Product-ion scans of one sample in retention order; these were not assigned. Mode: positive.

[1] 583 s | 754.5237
146.9798/189
164.9892/22
184.0698/999
185.0736/26
549.4797/26
551.4904/43
571.4585/46
573.4704/61
574.4783/27
695.4473/59
696.4507/27
697.4618/82
698.4660/29
751.4832/119
751.8199/128
752.1488/87
752.4805/42
754.5164/71

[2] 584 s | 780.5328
86.0944/110
146.9788/999
164.9882/83
184.0698/909
185.0728/48
575.4910/230
576.4914/98
577.5065/191
578.5061/77
597.4722/453
598.4747/158
599.4867/247
600.4881/78
721.4633/428
722.4624/225
723.4748/312
724.4788/105
780.5325/653

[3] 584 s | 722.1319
184.0699/262
226.9503/51
397.2652/50
540.4624/69
577.5054/174
578.5052/172
579.5072/43
664.4621/51
719.4454/102
719.6963/52
719.7639/84
720.1005/54
720.4561/55
722.1280/999

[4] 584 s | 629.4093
627.8952/138
629.4069/999

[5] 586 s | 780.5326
86.0947/112
146.9791/999
164.9892/71
184.0701/759
239.2318/53
575.4916/201
576.4955/93
577.5074/115
578.5109/49
597.4725/390
598.4750/148
599.4877/190
600.4943/69
721.4599/353
722.4651/190
723.4733/252
724.4814/101
780.5336/628

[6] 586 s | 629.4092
90.9756/27
283.2611/28
627.4622/36
627.8901/46
629.4103/999

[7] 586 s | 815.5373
86.0963/42
146.9790/132
164.0099/31
184.0705/818
185.0747/100
207.9938/117
528.2369/31
597.4801/32
628.5290/49
629.5352/54
630.5421/40
780.5302/61
782.5439/34
811.5909/45
812.4977/262
812.5965/56
813.5033/150
815.5416/999

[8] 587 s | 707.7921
184.0715/342
311.2886/58
505.3086/32
528.4778/35
704.7713/60
704.9339/39
705.4490/70
705.5783/54
707.7921/999

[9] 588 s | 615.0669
611.4105/93
611.9131/73
612.4023/67
613.3196/41
613.4223/77
615.0662/999

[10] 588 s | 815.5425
86.0934/28
120.9654/34
146.9789/76
164.0036/19
167.9800/19
184.0711/428
185.0701/30
207.9950/38
627.5271/21
628.5189/19
629.5397/26
723.4837/18
780.5329/38
782.5557/17
806.5449/18
812.5030/127
813.5154/76
815.5461/999

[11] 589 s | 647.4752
335.2109/129
336.2181/24
391.2409/67
629.4073/23
629.7451/43
644.0850/306
644.4194/488
644.7514/333
645.0881/146
645.4341/49
647.4745/999

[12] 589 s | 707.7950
184.0708/378
311.2875/53
704.4362/39
705.4450/78
705.5250/37
705.5729/50
707.7905/999

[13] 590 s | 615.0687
255.2263/34
362.8169/32
612.9051/35
613.1354/58
613.3144/38
613.4376/75
615.0694/999

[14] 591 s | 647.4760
330.8857/24
335.2178/77
391.2395/61
533.3752/24
644.0250/26
644.0850/96
644.4189/231
644.7526/114
645.0875/93
645.4543/52
647.4750/999

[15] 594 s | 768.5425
146.9792/150
164.0076/122
184.0710/999
226.9495/242
341.2990/234
625.5012/93
627.5236/878
628.5305/435
629.5369/116
707.4866/179
708.4897/72
723.4926/79
756.5605/80
765.4886/156
765.8146/133
766.1530/84
766.4903/121
766.5511/101

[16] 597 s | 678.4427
311.2864/64
398.3491/28
675.4117/398
675.4764/91
676.4174/216
676.5117/34
678.4403/999

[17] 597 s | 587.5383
558.0140/28
585.2949/52
585.3858/353
585.4654/47
585.7202/354
587.5399/999

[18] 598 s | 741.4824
120.9627/59
145.0989/64
146.9801/52
164.0075/271
184.0714/486
226.9495/64
265.9516/61
577.5156/62
578.5096/78
599.4859/127
600.4942/66
603.5283/181
604.5216/97
697.4750/64
738.4996/67
739.4496/78
739.4963/123
741.4819/999

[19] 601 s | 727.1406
146.9764/45
184.0705/146
226.9506/52
685.4130/88
723.5401/224
724.4706/51
724.5360/64
725.4835/48
727.1411/999

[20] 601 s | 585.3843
90.9765/109
158.9619/149
226.9485/223
243.9387/138
558.0024/99
585.3854/999

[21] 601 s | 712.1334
255.2302/53
311.2913/111
312.2883/47
573.4821/94
712.1325/999

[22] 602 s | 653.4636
226.9467/89
243.9466/41
255.2291/114
269.2446/131
283.2598/335
297.2774/285
311.2905/233
317.2021/101
318.2046/42
325.2719/37
373.2283/85
634.0809/117
634.4015/45
650.0899/43
650.4258/63
651.4293/81
653.4616/999

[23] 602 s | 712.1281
226.9533/46
311.2865/67
573.4805/85
709.4499/40
712.1302/999

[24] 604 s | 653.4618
158.9595/54
226.9503/80
243.9360/66
269.2445/168
283.2582/229
284.2676/54
297.2750/232
311.2905/180
312.2996/67
317.2079/162
373.2309/77
634.0829/78
634.4180/84
650.0965/72
650.4251/59
651.0719/52
651.4002/53
653.4625/999

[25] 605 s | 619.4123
269.9339/45
289.9399/34
331.9488/65
349.9586/36
393.9626/141
413.9682/46
415.9650/84
455.9782/97
475.9830/115
477.9798/214
539.9989/589
540.9980/62
558.0059/146
616.3799/44
616.6366/33
617.3959/33
617.4620/31
619.4086/999

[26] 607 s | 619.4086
289.9380/48
331.9508/69
351.9474/36
373.9583/52
393.9625/143
395.9540/44
413.9722/73
415.9653/127
455.9782/131
457.9765/39
475.9884/241
477.9830/223
478.9842/41
539.9975/846
541.0044/43
558.0082/263
617.4374/43
619.4053/999

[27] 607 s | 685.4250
226.9529/34
311.2880/150
668.1711/46
682.4291/43
682.6270/53
682.7810/612
682.9336/33
683.0568/46
683.1132/999
683.4507/465
683.7841/214
685.4257/664

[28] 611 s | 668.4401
90.9769/67
158.9644/111
226.9491/265
283.2599/440
284.2621/92
311.2905/619
312.2923/175
665.1213/58
666.4689/47
666.5246/142
668.4392/999

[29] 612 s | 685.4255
226.9493/63
311.2897/108
682.6206/57
682.6865/39
682.7828/747
683.1159/999
683.2760/33
683.4489/723
683.6259/53
683.7196/34
683.7825/315
685.4253/839

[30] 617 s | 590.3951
252.8736/55
320.8559/44
390.8493/39
587.5424/318
588.5400/164
590.3912/999

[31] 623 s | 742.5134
184.0711/145
226.9490/221
255.2284/433
256.2309/86
265.9613/126
283.2605/999
284.2651/149
311.2904/326
312.2891/269
340.3180/323
368.3484/101
603.5244/179
604.5262/106
618.5421/111
717.1430/122
717.4780/90
740.4931/88
742.5145/803

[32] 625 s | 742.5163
226.9510/151
255.2294/368
265.9612/96
283.2593/921
284.2637/230
311.2910/390
312.2865/249
340.3159/481
341.3207/131
368.3460/138
380.3063/137
603.5276/167
618.5407/83
700.4094/64
716.8063/70
739.4946/74
740.4932/69
742.5181/999

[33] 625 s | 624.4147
477.9819/40
539.9983/109
558.0092/39
622.0193/999
624.4151/80

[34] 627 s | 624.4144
226.9489/36
475.9861/21
477.9824/38
539.9995/110
558.0062/38
622.0199/999
624.4144/98

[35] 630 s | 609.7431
609.2599/43
609.4075/979
609.7409/999
610.0762/716

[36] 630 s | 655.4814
226.9496/61
255.2283/88
269.2437/58
283.2597/139
297.2773/96
311.2938/139
317.2072/216
373.2295/124
609.7381/54
653.4179/57
655.4837/999

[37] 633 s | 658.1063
158.9631/92
226.9480/73
269.2448/82
283.2582/156
284.2707/125
297.2401/76
297.2736/144
311.2913/68
317.2049/72
320.8522/71
321.2385/70
654.5878/90
655.4831/266
655.5953/96
656.4883/140
656.5923/76
658.1043/999

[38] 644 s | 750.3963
226.9485/31
709.3715/999
710.3746/547
711.3716/553
712.3741/182
713.3785/28
750.3921/25

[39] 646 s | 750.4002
709.3724/999
710.3756/508
711.3729/504
712.3761/162

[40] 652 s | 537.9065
129.9865/105
158.9628/38
197.9737/55
252.2646/111
253.2743/31
264.2666/999
265.2709/207
265.9616/88
282.2765/168
283.2834/34
520.5029/38

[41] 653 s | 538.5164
90.9754/45
129.9873/225
158.9644/144
197.9767/87
226.9528/51
252.2669/137
264.2671/999
265.2699/254
265.9616/77
282.2770/207
283.2820/56

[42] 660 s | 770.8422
90.9755/68
158.9634/172
226.9501/999
227.9521/29
265.9613/46
294.9378/64
362.9218/213
430.9109/140
498.8964/37
767.5243/25

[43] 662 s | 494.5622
90.9764/344
158.9638/483
226.9497/407
492.5453/45
494.5630/999

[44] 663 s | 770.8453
90.9758/86
158.9635/219
226.9512/999
227.9537/28
265.9618/37
294.9363/92
362.9236/193
363.9271/30
430.9105/189
431.9113/31

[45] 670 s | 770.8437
90.9759/37
158.9626/134
226.9505/999
227.9528/44
265.9638/62
294.9103/22
294.9373/91
362.9255/191
430.9149/143
498.8989/22
626.5175/20
727.4600/22

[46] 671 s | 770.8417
90.9769/42
120.9640/24
158.9634/115
226.9506/999
227.9576/68
265.9578/26
294.9367/91
362.9247/189
430.9116/128
498.9061/25
627.5248/21
745.8282/21

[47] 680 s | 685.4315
682.1286/5
682.4628/7
685.4315/999

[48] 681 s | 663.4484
158.9633/115
226.9503/137
283.2585/37
383.1387/59
439.2007/228
440.2028/58
495.2639/999
496.2679/327
497.2679/95
551.3253/781
552.3284/357
553.3339/118
607.3896/450
608.3906/192
663.4495/196

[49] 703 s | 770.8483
90.9774/54
158.9627/142
226.9510/999
227.9549/67
228.9547/42
265.9629/87
294.9408/75
362.9237/277
430.9134/115
727.4566/25

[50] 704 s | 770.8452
90.9755/43
129.9871/21
158.9645/171
226.9063/39
226.9518/999
227.9550/34
265.9596/28
294.9374/59
362.9273/280
363.9306/22
430.9113/150
498.8979/27

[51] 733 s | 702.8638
90.9765/107
158.9648/255
184.0771/60
220.9406/21
226.9525/999
227.9586/53
288.9233/100
294.9386/61
339.2913/25
362.9288/105
430.9169/44

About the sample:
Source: Mus musculus
Instrument: impact
Preparation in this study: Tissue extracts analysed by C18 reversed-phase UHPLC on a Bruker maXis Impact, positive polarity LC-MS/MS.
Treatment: GBS colonization
Material: vagina
Method: C18 RP-UHPLC positive maXis Impact
Tags: SEED Grants, Mouse, Metabolomics, Vaginal Microbiome
Accession: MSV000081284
